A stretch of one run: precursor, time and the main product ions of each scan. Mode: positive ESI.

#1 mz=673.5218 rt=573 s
177.0901 100
178.0935 8
193.1212 47
265.1756 27
266.1816 3
281.2149 4
337.2307 35
338.2329 7
353.2623 5
497.3827 10
629.3790 3

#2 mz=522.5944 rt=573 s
121.1032 2
149.1307 2
186.1497 2
239.2283 2
268.2983 3
270.3176 8
296.3352 6
300.3188 2
310.3585 2
328.3550 9
329.3574 3
340.3954 2
352.3479 2
356.4037 2
365.4115 2
520.5472 3
520.5806 6
522.5945 100

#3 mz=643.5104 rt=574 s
177.0905 100
178.0928 10
193.1206 54
194.1220 3
209.1505 4
337.2339 31
338.2343 10
355.2470 3
497.3773 13
498.3812 5

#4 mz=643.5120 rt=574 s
177.0898 100
178.0919 11
179.1067 5
193.1219 50
194.1228 5
209.1486 3
337.2324 29
338.2356 7
497.3776 13

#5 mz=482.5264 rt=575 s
121.1012 3
223.0547 4
229.1338 3
244.2617 5
296.3276 4
310.3448 11
311.3512 4
312.3532 7
328.3568 100
329.3613 24
338.3654 5
356.3829 13
357.3909 6
370.4135 3
480.5486 69

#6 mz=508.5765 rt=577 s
102.1015 3
189.1737 3
196.1265 3
226.2291 5
227.2216 3
254.2478 15
255.2514 10
281.3003 4
282.2764 27
283.2830 8
284.2888 4
299.2929 4
336.3605 3
338.3793 5
356.3495 3
356.3895 31
357.3932 14
508.5755 100

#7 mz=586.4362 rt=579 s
282.1617 3
306.1250 3
362.1849 17
418.2500 37
419.2534 11
474.3124 100
475.3144 36
476.3116 3
530.3742 28
531.3770 11
532.3784 4
586.4352 9

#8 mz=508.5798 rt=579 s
226.2149 2
253.2638 1
254.2493 5
254.2883 1
256.2631 2
256.3002 2
267.2680 1
282.2758 4
283.2821 1
284.2974 1
284.3337 2
299.3063 1
310.3166 1
338.3814 1
356.3879 19
357.3918 4
506.5648 1
508.5793 100

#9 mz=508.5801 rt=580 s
226.2142 1
254.2507 1
256.2699 1
256.2988 2
257.3051 1
282.2764 2
284.3299 3
285.3363 1
338.3761 2
356.3878 15
357.3895 4
508.5796 100

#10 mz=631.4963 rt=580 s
362.1878 9
418.2481 24
419.2522 8
474.3107 100
475.3147 32
476.3194 5
530.3751 66
531.3798 21
532.3785 5
586.4373 35
587.4412 20
588.4410 3

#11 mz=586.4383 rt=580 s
230.0961 4
282.1622 6
306.1268 4
342.2137 3
362.1859 16
418.2511 52
419.2547 12
474.3124 100
475.3137 40
476.3165 3
530.3744 27
531.3796 6
532.3804 3
558.0095 3

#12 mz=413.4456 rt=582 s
97.0695 5
98.1142 5
149.1424 4
213.2020 4
239.2311 3
293.2124 3
324.3197 4
326.3400 5
352.3900 8
368.3866 100
369.3935 26
370.4019 8
394.4391 61
395.4430 23
396.4513 5
410.4697 6
411.4375 8
413.4507 8

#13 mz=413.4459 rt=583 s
100.1190 5
187.0245 5
300.3279 7
338.3871 5
353.3986 4
354.3990 5
357.2226 5
368.3858 100
369.3902 30
370.3943 7
371.3993 6
394.4379 92
395.4426 26
396.4076 6
396.4472 6
410.4452 9
411.4739 19
413.4510 5

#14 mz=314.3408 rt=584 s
114.1345 11
128.1407 5
129.1583 5
170.1925 6
184.2004 5
191.1422 5
198.2217 5
215.0998 5
225.0517 5
225.1581 5
226.2552 16
228.2601 7
244.2720 8
254.2840 14
282.3134 100
283.3231 18
312.3613 13
314.3383 13

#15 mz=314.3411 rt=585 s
156.1712 3
170.1923 4
198.2313 4
199.2101 3
212.2364 14
226.2525 13
227.2580 7
242.0643 4
244.2680 12
268.3121 4
282.3138 100
283.3170 19
284.3180 4
312.3261 4

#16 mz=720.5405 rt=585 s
234.1466 8
260.1252 14
278.1410 19
324.1444 24
325.1452 8
390.2664 7
436.2713 15
437.2727 10
452.2912 7
496.2901 45
497.2798 14
511.2582 6
548.3874 13
549.3995 9
608.4166 63
609.4253 22
610.4283 7
720.5429 100

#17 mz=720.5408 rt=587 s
216.1384 9
234.1479 18
260.1261 12
278.1377 30
324.1463 17
340.1768 9
384.1619 10
408.2767 8
436.2705 18
452.3047 13
496.2873 30
497.2967 10
498.2925 8
511.2778 9
548.3982 11
608.4155 80
609.4196 15
720.5433 100

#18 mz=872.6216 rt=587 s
316.1519 5
323.1094 8
362.1645 7
363.1574 6
380.1708 6
533.2570 20
534.2596 7
592.2716 16
593.2758 31
594.2773 23
761.4872 7
812.6092 11
813.5996 11
869.7289 8
870.5955 10
870.6782 5
870.7421 6
872.6226 100

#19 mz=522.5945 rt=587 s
123.0824 2
198.2178 2
239.2374 5
256.2669 3
256.3033 3
268.3056 5
270.3182 13
282.3224 4
298.2970 2
328.3581 11
354.3766 2
354.4140 4
356.3846 3
506.5450 4
519.3698 2
520.5458 2
520.5861 7
522.5942 100

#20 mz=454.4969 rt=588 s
282.3141 6
284.3315 4
300.3256 100
301.3275 28
338.3772 5
356.3822 3
452.5170 83

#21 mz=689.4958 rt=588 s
103.0603 2
119.0887 2
157.1035 2
183.1227 2
207.0978 3
207.1448 2
241.0613 3
447.2331 3
465.2074 2
465.2436 8
466.2639 3
577.3718 31
578.3677 12
579.3734 5
686.4431 6
686.5432 3
687.5897 3
689.4980 100

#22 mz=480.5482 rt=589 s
114.1304 3
139.0764 4
173.9592 3
183.1030 3
187.0860 3
204.0167 3
272.2946 3
310.3501 5
311.3559 3
312.3596 3
328.3590 33
329.3538 5
356.3850 16
357.3834 3
368.3863 2
384.4343 2
478.5177 3
480.5479 100

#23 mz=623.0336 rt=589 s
125.9953 8
300.3230 16
331.9532 9
353.9510 13
391.9744 7
393.9713 25
413.9750 13
415.9676 17
455.9833 20
457.9749 7
475.9910 17
477.9888 36
540.0032 78
541.0069 12
558.0192 29
620.7043 45
621.4099 9
623.0338 100

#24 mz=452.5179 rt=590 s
200.2415 3
228.2687 2
282.3133 5
284.3312 5
300.3241 59
301.3277 9
356.3883 3
452.5167 100

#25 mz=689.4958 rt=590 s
169.0925 4
195.0663 3
198.0883 3
241.0714 6
243.0714 3
302.2627 2
353.1170 4
423.2028 3
449.2278 3
465.2380 10
467.2599 5
577.3716 35
578.3757 9
579.3823 18
633.4244 2
686.4276 9
687.4390 6
689.4952 100

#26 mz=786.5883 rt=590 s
133.9784 2
184.0755 15
266.1506 2
281.1072 2
293.1458 2
319.2318 2
333.1982 2
348.1765 3
478.3504 2
488.3115 2
560.3159 3
562.3214 10
672.4495 4
674.4631 13
675.4731 5
784.5004 2
784.5682 26
786.5857 100

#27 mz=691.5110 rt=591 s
277.2122 1
354.3805 1
401.2987 1
449.2459 1
465.2386 3
466.2560 1
467.2594 6
468.2390 2
517.3176 1
577.3718 14
578.3762 4
579.3221 1
579.3865 25
580.3887 4
581.3821 3
633.4339 2
689.4971 33
691.5122 100

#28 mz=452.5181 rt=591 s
200.2443 2
228.2690 3
282.3133 2
284.3295 5
285.3372 2
300.3246 53
301.3300 9
340.3849 2
356.3847 5
450.4904 2
452.5164 100

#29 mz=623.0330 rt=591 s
204.9709 8
287.9433 7
289.9415 8
300.3231 12
331.9532 15
351.9617 9
393.9717 30
413.9744 12
415.9708 15
455.9879 22
475.9889 28
477.9876 36
539.9495 9
540.0064 98
541.0159 10
558.0129 31
620.7059 48
623.0308 100

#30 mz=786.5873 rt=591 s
118.0969 3
124.0895 5
125.1018 2
184.0750 20
188.1543 2
195.1843 2
299.1082 2
309.1592 2
317.2314 4
489.3495 2
560.3312 3
562.3344 5
672.4482 7
674.4664 13
675.4630 6
730.5190 3
784.5682 13
786.5869 100

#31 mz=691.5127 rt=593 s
98.0669 2
353.1147 3
421.2509 2
449.2470 2
465.2390 11
466.2434 2
467.2619 6
528.4387 2
533.3838 2
577.3687 18
578.3781 5
579.3826 20
580.3856 5
581.3856 4
635.4630 2
689.4964 49
691.5104 100

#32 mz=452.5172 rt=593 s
168.1824 1
200.2306 2
270.2808 1
282.2954 1
282.3204 2
284.3308 4
300.3260 33
301.3298 7
338.3727 1
356.3910 3
452.5162 100

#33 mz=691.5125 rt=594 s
109.1061 2
113.0996 2
149.1261 1
259.2025 1
353.1211 4
372.3780 1
449.2385 2
465.2452 6
466.2531 2
467.2536 3
577.3734 16
578.3706 7
579.3886 19
580.3904 6
688.5807 2
689.4956 45
691.5113 100

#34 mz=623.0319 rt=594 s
168.0042 11
282.2799 9
287.9500 9
300.3248 22
311.9453 9
351.9609 8
393.9685 21
395.9640 8
413.9758 15
415.9730 13
455.9868 14
475.9910 27
477.9858 45
540.0062 100
541.0189 13
558.0182 37
620.7062 45
623.0322 83

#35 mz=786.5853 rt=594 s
109.1062 5
118.0908 3
124.0909 6
184.0754 27
217.0865 3
279.0865 4
297.0924 4
313.0965 3
376.1744 5
495.2503 3
560.3153 3
563.3414 3
672.4500 4
674.4662 16
675.4688 3
783.5649 3
784.5759 26
786.5867 100

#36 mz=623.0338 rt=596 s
300.3238 16
331.9527 9
340.3532 6
353.9587 9
393.9654 25
395.9668 5
413.9730 9
415.9734 10
455.9854 19
457.9847 10
475.9915 23
477.9898 28
540.0041 100
541.0016 11
558.0159 18
620.6323 9
620.7076 47
623.0325 85

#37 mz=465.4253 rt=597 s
158.1902 2
183.1717 2
212.2411 3
256.2994 2
284.3418 2
297.2428 2
319.2220 2
338.3795 2
340.4005 2
355.4097 2
356.3884 3
465.4278 100

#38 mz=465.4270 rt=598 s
155.1215 2
193.0809 3
198.2296 2
205.1169 3
221.1200 3
240.2689 3
256.2814 2
257.3014 4
272.3008 3
282.2664 2
284.3267 3
288.1554 3
324.3613 3
338.3796 6
356.4025 5
463.2798 2
465.4297 100

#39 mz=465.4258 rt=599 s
103.0797 4
151.0763 4
169.8577 3
227.2846 3
245.1904 3
254.2873 4
272.2917 3
296.3350 5
310.3382 3
314.3411 3
338.3805 7
340.4039 3
350.3436 3
356.3894 6
356.4221 4
465.4265 100

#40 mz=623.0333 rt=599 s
125.9959 11
269.9372 14
289.9409 14
290.9272 10
300.3194 11
331.9557 16
351.9587 17
393.9670 29
413.9786 30
415.9666 22
455.9819 35
475.9918 21
477.9878 47
540.0048 100
541.0009 20
558.0196 32
620.7076 58
623.0328 87

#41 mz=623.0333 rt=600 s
282.2804 8
287.9462 9
289.9462 13
300.3274 13
331.9501 21
373.9553 8
393.9689 16
413.9695 10
415.9648 12
455.9911 22
475.9893 24
477.9855 36
540.0048 100
541.0098 18
558.0163 43
559.0200 12
620.7074 80
623.0337 99

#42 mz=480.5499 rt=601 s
133.1051 3
170.2010 3
171.0128 3
198.2205 4
206.1934 3
228.2729 6
244.2696 3
256.3027 5
268.3074 3
272.3047 4
284.3264 3
309.3229 3
328.3554 12
353.3914 5
356.3910 7
384.4148 3
478.5360 6
480.5476 100

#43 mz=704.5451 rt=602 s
190.1254 33
245.1183 37
276.1598 20
281.1372 15
286.1446 68
287.1488 10
304.1518 58
305.1550 12
322.1646 100
323.1678 16
350.1581 60
434.2903 51
435.2960 12
462.2806 38
493.2516 12
549.3122 13
592.4125 15
704.5508 39

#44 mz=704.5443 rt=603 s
190.1246 33
226.1194 8
245.1214 21
263.1290 13
276.1607 14
286.1434 76
287.1478 13
304.1522 45
322.1645 100
323.1664 14
350.1607 40
351.1623 11
434.2870 42
435.2914 11
462.2834 27
463.2892 11
592.4216 9
704.5371 26

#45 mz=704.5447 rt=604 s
190.1248 29
245.1176 28
276.1609 15
286.1438 74
287.1482 19
304.1533 70
305.1540 14
322.1649 100
323.1671 16
350.1593 69
351.1622 14
416.2788 10
434.2893 47
435.2958 17
462.2845 43
463.2874 15
546.4067 10
704.5422 22

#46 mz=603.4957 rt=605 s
111.0837 2
189.1319 2
207.0982 4
207.1343 2
208.1129 2
234.9708 2
267.2632 4
283.3252 3
296.3224 3
323.3265 8
338.3739 2
601.4381 3
601.5710 3
603.4955 100

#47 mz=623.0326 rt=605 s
269.9329 7
300.3245 15
311.9420 7
331.9524 12
351.9565 10
353.9503 16
393.9715 23
413.9729 7
415.9746 14
455.9810 21
457.9814 9
475.9972 23
477.9921 49
540.0068 99
540.9993 12
558.0207 30
620.7026 50
623.0341 100

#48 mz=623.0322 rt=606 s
290.9326 17
292.9226 8
331.9509 13
351.9583 8
354.9311 8
391.9766 13
393.9678 22
413.9763 10
455.9857 25
475.9958 21
477.9868 42
478.9889 9
540.0048 100
541.0128 11
558.0146 32
620.5007 9
620.7042 50
623.0364 79

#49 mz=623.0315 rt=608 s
125.9975 6
300.3277 17
331.9528 10
333.9575 7
351.9607 8
373.9584 7
393.9676 14
413.9740 9
415.9682 12
455.9868 19
475.9951 11
477.9904 39
540.0047 100
541.0096 10
558.0187 34
620.6207 9
620.7073 59
623.0330 74

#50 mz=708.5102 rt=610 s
439.2021 18
440.2054 4
495.2644 93
496.2680 30
497.2737 5
551.3272 100
552.3298 35
553.3344 7
607.3890 75
608.3937 31
609.3975 6
663.4513 45
664.4544 20
665.4568 6

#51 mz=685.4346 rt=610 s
685.4341 100

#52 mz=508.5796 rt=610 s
256.3006 2
257.3021 1
272.2946 1
284.3315 4
285.3318 1
338.3748 1
356.3852 11
357.3904 2
506.5591 1
508.5795 100

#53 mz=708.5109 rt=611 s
439.2024 20
440.2022 4
495.2643 95
496.2673 31
497.2735 4
551.3270 100
552.3299 37
553.3336 7
607.3899 84
608.3926 32
609.3965 8
663.4529 49
664.4556 20
665.4594 5

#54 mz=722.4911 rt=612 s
439.2016 15
440.2080 5
495.2649 70
496.2679 23
497.2716 6
551.3271 78
552.3311 28
553.3336 5
607.3898 55
608.3931 23
609.3973 4
663.4521 23
664.4580 11
665.4576 3
685.4347 100
686.4408 5

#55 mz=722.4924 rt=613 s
439.2005 15
440.2051 4
495.2646 82
496.2690 26
497.2696 4
551.3289 81
552.3307 29
553.3358 4
607.3899 59
608.3945 21
609.3994 5
663.4556 25
664.4594 13
685.4366 100
686.4476 6

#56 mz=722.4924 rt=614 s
439.2008 15
440.2051 3
495.2648 74
496.2680 21
497.2725 3
551.3269 65
552.3317 23
553.3354 4
607.3895 37
608.3936 18
609.3968 4
663.4538 20
664.4576 9
685.4353 100
686.4385 5

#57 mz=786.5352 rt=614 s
122.1018 4
123.0962 6
124.0909 100
125.0869 20
184.0733 3
495.2625 18
496.2676 7
551.3256 20
552.3370 8
607.3923 17
608.3928 9
663.4496 10
664.4528 4

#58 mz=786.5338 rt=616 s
123.0953 5
124.0908 100
125.0876 11
184.0773 4
439.2008 3
495.2662 15
496.2719 7
551.3317 16
552.3326 6
607.3925 12
608.3959 5
663.4515 8
664.4562 3

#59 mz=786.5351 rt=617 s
122.0999 3
123.0951 3
124.0905 100
125.0905 10
184.0732 7
495.2621 8
496.2730 4
551.3281 13
552.3261 7
607.3888 12
608.3952 4
663.4643 5
664.4586 3

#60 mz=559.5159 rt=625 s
97.1049 2
180.0822 3
198.2270 2
219.1858 3
220.1799 2
225.1670 2
254.2433 2
268.3023 3
557.4307 2
559.5151 100

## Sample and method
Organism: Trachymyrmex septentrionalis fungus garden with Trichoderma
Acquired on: impact
Preparation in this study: DCM:MeOH 2:1 extraction; UltiMate 3000 UPLC, Kinetex 1.7 um C18 column (50x2.1 mm), Maxis Q-TOF (Bruker) ESI positive MS/MS.
Sample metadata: treatment: Trichoderma sp. JKS1921; extract: dichloromethane-methanol 2:1; material: fungus garden
Project: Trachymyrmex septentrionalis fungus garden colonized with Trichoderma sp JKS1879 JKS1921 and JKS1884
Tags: Fungus garden, Trichoderma
